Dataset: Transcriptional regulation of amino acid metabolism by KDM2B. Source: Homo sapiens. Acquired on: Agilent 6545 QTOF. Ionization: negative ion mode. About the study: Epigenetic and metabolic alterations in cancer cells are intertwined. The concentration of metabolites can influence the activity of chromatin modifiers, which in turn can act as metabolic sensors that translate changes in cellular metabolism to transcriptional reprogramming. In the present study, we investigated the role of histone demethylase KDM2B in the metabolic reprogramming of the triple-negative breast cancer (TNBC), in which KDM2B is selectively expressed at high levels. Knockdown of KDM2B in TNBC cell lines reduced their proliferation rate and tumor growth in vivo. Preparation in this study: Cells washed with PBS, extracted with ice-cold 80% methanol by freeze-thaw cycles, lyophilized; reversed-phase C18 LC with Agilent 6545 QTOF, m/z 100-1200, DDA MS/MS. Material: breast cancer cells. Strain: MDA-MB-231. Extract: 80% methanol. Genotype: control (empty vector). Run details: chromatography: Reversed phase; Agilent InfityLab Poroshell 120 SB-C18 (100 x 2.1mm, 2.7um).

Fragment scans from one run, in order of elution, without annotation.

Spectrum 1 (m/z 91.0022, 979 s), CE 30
dominant (33-100%)	58.8624, 65.6000, 66.9946, 70.1659, 71.1768, 71.8872

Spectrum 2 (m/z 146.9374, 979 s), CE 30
intermediate (8-33%)	90.9323, 103.9183, 115.9208, 127.1381
dominant (33-100%)	87.9240, 102.9475

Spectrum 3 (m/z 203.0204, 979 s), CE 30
minor (0-8%)	129.0204, 159.9543
intermediate (8-33%)	130.0157, 157.0157
dominant (33-100%)	158.0113

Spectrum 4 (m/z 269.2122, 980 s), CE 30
minor (0-8%)	97.0647, 98.9540, 113.0957, 157.9472, 164.9965, 169.1581, 171.1390, 182.9860, 185.0029, 209.0024, 225.2225, 226.2256, 228.9907, 248.9980, 251.2022, 252.2063
dominant (33-100%)	269.2120

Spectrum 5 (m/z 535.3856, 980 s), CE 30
minor (0-8%)	116.8953, 169.1539, 175.8617, 212.2232, 215.8495, 251.1987, 326.0197, 454.9877, 461.7075, 530.9119
intermediate (8-33%)	94.9791, 490.3788
dominant (33-100%)	489.3807

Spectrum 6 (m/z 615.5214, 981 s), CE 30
intermediate (8-33%)	155.9462, 202.0830, 459.4853, 508.9891
dominant (33-100%)	154.9462, 156.9429, 214.1838, 248.9967, 453.4726, 479.0930, 514.9775

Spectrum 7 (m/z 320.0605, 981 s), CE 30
intermediate (8-33%)	130.0156, 131.0126, 145.0288, 146.9596, 173.0274, 204.9886, 214.9918, 238.9929, 259.0002, 260.9964, 276.0557, 278.9849, 281.0069, 287.0403, 301.0529
dominant (33-100%)	174.0222, 175.0198, 188.0399, 189.0344, 288.0346, 302.0515, 303.0495

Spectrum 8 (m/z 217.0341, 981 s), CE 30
minor (0-8%)	70.9212, 85.0127, 86.0086, 87.0054, 115.9185, 116.9277, 133.0094, 143.0352, 144.0319, 152.9963, 155.1989, 171.0307, 176.9976, 197.0011, 199.0228, 200.0202
intermediate (8-33%)	172.0258
dominant (33-100%)	217.0335

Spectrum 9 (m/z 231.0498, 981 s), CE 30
minor (0-8%)	86.0087, 87.0054, 88.0563, 99.9246, 100.0251, 101.0212, 102.0039, 115.9196, 116.9949, 131.0126, 144.9229, 170.9862, 171.1008, 175.9414, 187.9397, 190.9920, 200.0199, 210.9998, 213.0378
dominant (33-100%)	231.0489

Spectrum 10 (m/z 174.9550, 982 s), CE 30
minor (0-8%)	111.0044, 154.9919
intermediate (8-33%)	118.9650, 160.9761, 174.9560
dominant (33-100%)	146.9595

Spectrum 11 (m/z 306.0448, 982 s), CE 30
minor (0-8%)	153.1274, 216.9880, 243.0314, 261.0403, 306.0439
intermediate (8-33%)	121.0284, 130.0158, 131.0126, 155.1424, 173.0276, 234.1843, 244.0263, 245.0237, 262.0395, 263.0359, 266.9841, 287.0403, 289.0292
dominant (33-100%)	174.0228, 175.0199, 199.1696, 288.0348

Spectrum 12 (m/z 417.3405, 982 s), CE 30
intermediate (8-33%)	75.0372, 99.9834, 345.2504
dominant (33-100%)	149.0258, 248.9967, 252.7390, 265.1486, 272.9971, 290.9828, 356.9803, 376.9888, 396.9891

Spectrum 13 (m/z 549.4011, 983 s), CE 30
dominant (33-100%)	73.9590, 132.1738, 158.0358, 261.2726, 340.9824, 503.3940, 528.9795

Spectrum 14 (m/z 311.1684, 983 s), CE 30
minor (0-8%)	59.0122, 68.9944, 72.0412, 174.9561, 183.0095, 204.9886, 243.1968, 250.9912, 290.9875, 293.2130
dominant (33-100%)	311.1703

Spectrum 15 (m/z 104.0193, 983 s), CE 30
intermediate (8-33%)	50.7559, 60.1104, 89.6998, 97.2654
dominant (33-100%)	70.8148

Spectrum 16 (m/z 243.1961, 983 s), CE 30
minor (0-8%)	70.9127, 92.9941, 128.9952, 181.1591, 182.9860, 202.9934, 223.0008
intermediate (8-33%)	146.9595, 174.9542, 225.1482, 243.1987
dominant (33-100%)	59.0123

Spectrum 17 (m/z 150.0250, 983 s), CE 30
minor (0-8%)	58.9933, 68.9939, 78.9989, 92.9278, 121.9544
intermediate (8-33%)	130.0156, 131.0124
dominant (33-100%)	104.0189, 105.0162

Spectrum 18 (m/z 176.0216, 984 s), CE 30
minor (0-8%)	71.9775, 87.0054, 132.9803, 144.0318, 145.0272, 146.0112, 147.9634, 148.9655, 154.9919, 160.9762
intermediate (8-33%)	92.9940, 113.0008, 118.9652, 130.0154, 131.0126, 176.0209
dominant (33-100%)	146.9595

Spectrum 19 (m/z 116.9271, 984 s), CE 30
minor (0-8%)	73.0279
intermediate (8-33%)	99.9247
dominant (33-100%)	116.9277

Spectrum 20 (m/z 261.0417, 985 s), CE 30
minor (0-8%)	216.0364, 219.0273, 242.0353
intermediate (8-33%)	129.0201, 217.0335, 218.0316, 243.0314, 244.0265, 261.0403
dominant (33-100%)	130.0156, 131.0125

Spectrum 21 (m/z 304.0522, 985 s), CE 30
minor (0-8%)	158.9765, 201.0137, 244.0263
intermediate (8-33%)	130.0156, 144.0318, 145.0288, 155.1421, 172.0301, 175.0193, 216.9880, 220.9836, 234.1850, 243.0314, 244.9837, 260.0471, 261.0403, 264.9890, 282.9786
dominant (33-100%)	173.0275, 174.0226, 286.0420, 287.0403

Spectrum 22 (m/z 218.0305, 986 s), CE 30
minor (0-8%)	86.0086, 87.0053, 135.0045, 144.0321, 145.0275, 172.0257, 173.0229, 199.0228, 200.0198, 201.0164
dominant (33-100%)	218.0315

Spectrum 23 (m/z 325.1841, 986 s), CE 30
minor (0-8%)	50.9689, 54.0565, 140.0093, 244.9837, 264.9890, 265.1485, 266.1507, 304.9815, 312.2980
dominant (33-100%)	325.1838

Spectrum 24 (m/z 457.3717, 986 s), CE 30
minor (0-8%)	61.9873, 62.9766, 70.8872, 72.8784, 73.0356, 141.0935, 225.2540, 229.8873, 295.2473, 314.2598, 332.2724, 367.3068, 376.9818, 386.3159, 416.9802
intermediate (8-33%)	313.2595, 331.2693
dominant (33-100%)	385.3172, 457.3720

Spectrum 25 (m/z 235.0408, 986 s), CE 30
minor (0-8%)	92.9949, 104.0188, 116.9949, 144.9394, 151.0003, 159.0069, 166.9922, 174.0226, 190.0169
intermediate (8-33%)	89.0038, 102.0040, 131.0126, 170.9862, 188.0375, 189.0342, 194.9867, 214.9924, 217.0345, 218.0324
dominant (33-100%)	103.0000

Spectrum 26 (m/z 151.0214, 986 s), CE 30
minor (0-8%)	65.9826, 71.8970, 79.8935, 92.9278, 94.9256, 114.0982, 130.0156
intermediate (8-33%)	104.0198, 131.0127
dominant (33-100%)	105.0160

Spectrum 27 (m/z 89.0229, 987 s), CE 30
intermediate (8-33%)	62.3317, 67.3271, 69.8774, 71.9149
dominant (33-100%)	89.0227

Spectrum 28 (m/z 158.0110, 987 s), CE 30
minor (0-8%)	86.9923, 89.0227, 92.9941, 113.0592, 129.0202, 144.9974
intermediate (8-33%)	102.9870, 114.9876, 158.0114
dominant (33-100%)	130.0157, 131.0127

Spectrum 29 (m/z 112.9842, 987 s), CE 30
minor (0-8%)	63.4922, 71.1944, 101.1398, 107.2541, 108.7681, 112.9840
dominant (33-100%)	68.9945

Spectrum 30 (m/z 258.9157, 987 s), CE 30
minor (0-8%)	86.9869, 131.0126, 132.9905, 145.9409, 188.1427, 191.0121, 195.0048, 219.0059, 230.9855, 238.9929, 241.0385
intermediate (8-33%)	128.0240, 154.9921, 174.9981, 192.9879, 216.0393, 217.0336, 242.0352
dominant (33-100%)	102.9475, 129.0202, 130.0157, 146.9378

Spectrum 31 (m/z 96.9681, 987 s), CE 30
minor (0-8%)	61.9364, 74.0550
dominant (33-100%)	78.9576

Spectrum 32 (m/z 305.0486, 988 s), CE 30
minor (0-8%)	121.0284, 129.0188, 134.0367, 145.0272, 216.9910, 220.9836, 243.0314, 264.9890
intermediate (8-33%)	130.0156, 131.0123, 155.1422, 234.1846, 244.0263, 244.9827, 261.0409, 262.0386, 286.0420
dominant (33-100%)	173.0272, 174.0224, 175.0196, 287.0398, 288.0343

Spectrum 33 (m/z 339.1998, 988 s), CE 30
minor (0-8%)	107.8752, 122.8974, 138.8894, 146.9377, 194.9842, 221.0023, 254.9833, 278.9849, 290.9875, 298.9925, 318.9833
intermediate (8-33%)	271.2260
dominant (33-100%)	339.1978

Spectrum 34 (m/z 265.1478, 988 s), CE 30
intermediate (8-33%)	96.9586
dominant (33-100%)	265.1486

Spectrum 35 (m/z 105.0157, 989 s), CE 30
dominant (33-100%)	71.6720

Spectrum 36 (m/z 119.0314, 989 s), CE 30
dominant (33-100%)	60.0512, 71.8964, 76.9152, 77.9590

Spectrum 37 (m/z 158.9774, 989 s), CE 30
minor (0-8%)	70.9971, 75.0027, 86.9923, 92.9941, 116.9265, 131.9838, 144.9974, 149.0224
intermediate (8-33%)	102.9873, 114.9878
dominant (33-100%)	130.0156, 131.0127

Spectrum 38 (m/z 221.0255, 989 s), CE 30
minor (0-8%)	87.9240, 99.9246, 115.9197, 118.8986, 134.8930, 147.9259, 149.0949, 157.0063, 180.9904, 190.0169
intermediate (8-33%)	58.9928, 103.9182, 130.0156, 145.0272, 154.9901, 176.0189, 191.0151
dominant (33-100%)	89.0038, 131.0126, 174.0226, 175.0195, 221.0272

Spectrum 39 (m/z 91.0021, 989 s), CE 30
intermediate (8-33%)	52.4115, 62.3168, 68.8566
dominant (33-100%)	69.5286

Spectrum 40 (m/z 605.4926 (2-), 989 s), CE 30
dominant (33-100%)	101.7805, 125.8923, 127.3791, 142.3578, 185.8868, 356.9995, 401.0031, 418.0159, 440.9778, 478.9736, 524.9864, 544.9937, 564.9802, 584.9849, 1038.7942, 1077.4731

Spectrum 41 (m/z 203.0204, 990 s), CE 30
minor (0-8%)	129.0202, 159.9541, 182.9860
intermediate (8-33%)	130.0156, 157.0138
dominant (33-100%)	158.0112

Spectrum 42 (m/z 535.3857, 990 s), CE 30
minor (0-8%)	328.1744
intermediate (8-33%)	94.9791, 490.3810
dominant (33-100%)	489.3808

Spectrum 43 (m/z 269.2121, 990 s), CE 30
minor (0-8%)	81.0333, 99.0801, 164.9961, 182.9860, 185.0029, 185.1536, 188.9974, 204.9886, 209.0024, 226.2256, 228.9907, 248.9989, 252.2024
intermediate (8-33%)	83.0490, 225.2221, 251.2022
dominant (33-100%)	269.2120

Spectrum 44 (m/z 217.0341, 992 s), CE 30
minor (0-8%)	85.0127, 86.0086, 87.0053, 99.9246, 115.9196, 133.0094, 143.0352, 144.0319, 171.0305, 176.9953, 197.0037, 199.0223, 200.0198
intermediate (8-33%)	172.0258
dominant (33-100%)	217.0335

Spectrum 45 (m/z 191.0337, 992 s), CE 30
minor (0-8%)	58.9933, 87.9240, 103.9193, 111.0079, 130.0156
dominant (33-100%)	102.9475, 146.9376

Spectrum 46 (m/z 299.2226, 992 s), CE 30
minor (0-8%)	151.0161, 152.1811, 175.0000, 185.1414, 195.0048, 214.9948, 238.2238, 238.9929, 255.2306, 259.0002, 278.9849, 280.2355, 282.2171
intermediate (8-33%)	183.1388, 184.1416
dominant (33-100%)	237.2227, 281.2125, 299.2231

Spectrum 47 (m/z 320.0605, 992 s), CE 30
intermediate (8-33%)	130.0156, 194.9867, 232.9830, 236.9940, 238.9929, 254.9871, 258.0421, 276.0557, 278.9849, 287.0357, 288.0346, 289.0294, 298.9925
dominant (33-100%)	131.0126, 174.0228, 175.0199, 188.0399, 189.0345, 214.9918, 301.0529, 302.0507, 303.0445

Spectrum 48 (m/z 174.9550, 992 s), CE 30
minor (0-8%)	70.9223, 118.9652, 130.0156, 154.9918
intermediate (8-33%)	160.9761, 174.9538
dominant (33-100%)	146.9596

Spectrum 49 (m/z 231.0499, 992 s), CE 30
minor (0-8%)	86.0087, 87.0054, 92.9949, 99.9237, 100.0242, 101.0212, 102.0039, 115.9196, 149.1536, 171.0053, 182.9860, 190.9920, 202.8865, 210.9998, 214.0352
dominant (33-100%)	231.0489

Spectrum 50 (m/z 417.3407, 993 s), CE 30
intermediate (8-33%)	104.0662, 127.0429, 214.9918, 248.9967, 272.9971, 290.9875, 336.9927, 356.9803, 376.9888, 396.9891
dominant (33-100%)	149.0257

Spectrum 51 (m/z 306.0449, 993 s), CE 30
minor (0-8%)	71.0755, 217.0334, 218.0316, 235.1910, 243.0314, 245.0237, 261.0403, 264.9890
intermediate (8-33%)	130.0151, 131.0125, 173.0271, 199.1694, 234.1850, 244.0259, 262.0384, 263.0359, 266.9852, 287.0358, 289.0291
dominant (33-100%)	174.0226, 175.0196, 288.0342

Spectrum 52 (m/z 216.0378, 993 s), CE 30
minor (0-8%)	85.0120, 87.0054, 109.0267, 133.0094, 143.0352, 152.9963, 166.9921, 176.9953, 194.9867, 197.0037, 199.0229
intermediate (8-33%)	86.0085, 171.0302
dominant (33-100%)	216.0391

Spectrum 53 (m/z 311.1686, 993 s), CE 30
minor (0-8%)	72.0400, 135.1445, 162.9982, 174.9561, 183.0118, 204.9886, 249.2204, 250.9912, 264.1562, 290.7052, 290.9875, 293.2130
dominant (33-100%)	311.1703

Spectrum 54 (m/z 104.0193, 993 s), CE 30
intermediate (8-33%)	55.6406, 74.5886, 95.5010
dominant (33-100%)	69.6056

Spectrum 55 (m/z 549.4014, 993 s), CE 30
intermediate (8-33%)	58.9259, 72.8813, 100.1324, 269.9005, 404.9933, 448.9995
dominant (33-100%)	402.9831, 488.9913, 503.3940

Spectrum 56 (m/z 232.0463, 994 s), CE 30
minor (0-8%)	72.0888, 86.0087, 87.0054, 99.9246, 101.0213, 102.0037, 103.0000, 115.9196, 116.9949, 144.9229, 149.0000, 185.9517, 186.9344, 187.0436, 190.9920, 192.9904, 200.0199, 210.9998, 212.9965, 214.0352
dominant (33-100%)	232.0447

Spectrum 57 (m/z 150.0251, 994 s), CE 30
minor (0-8%)	92.9269, 93.0920, 142.0040
intermediate (8-33%)	130.0156, 131.0125
dominant (33-100%)	104.0199, 105.0161

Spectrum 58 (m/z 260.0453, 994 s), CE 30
minor (0-8%)	90.9326, 128.0237, 146.9373, 154.9919, 174.9977
intermediate (8-33%)	131.0126, 216.0387, 217.0334, 218.0316, 242.0353, 243.0312, 260.0470
dominant (33-100%)	129.0201, 130.0156

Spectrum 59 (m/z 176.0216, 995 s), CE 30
minor (0-8%)	83.8829, 132.9803, 144.0318, 146.0095, 147.9634, 154.9919, 159.1782
intermediate (8-33%)	92.9942, 113.0001, 118.9651, 130.0156, 131.0126, 160.9764, 176.0211
dominant (33-100%)	146.9597

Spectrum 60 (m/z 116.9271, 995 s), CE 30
minor (0-8%)	53.9650, 73.0279, 100.9240
intermediate (8-33%)	99.9246
dominant (33-100%)	116.9277
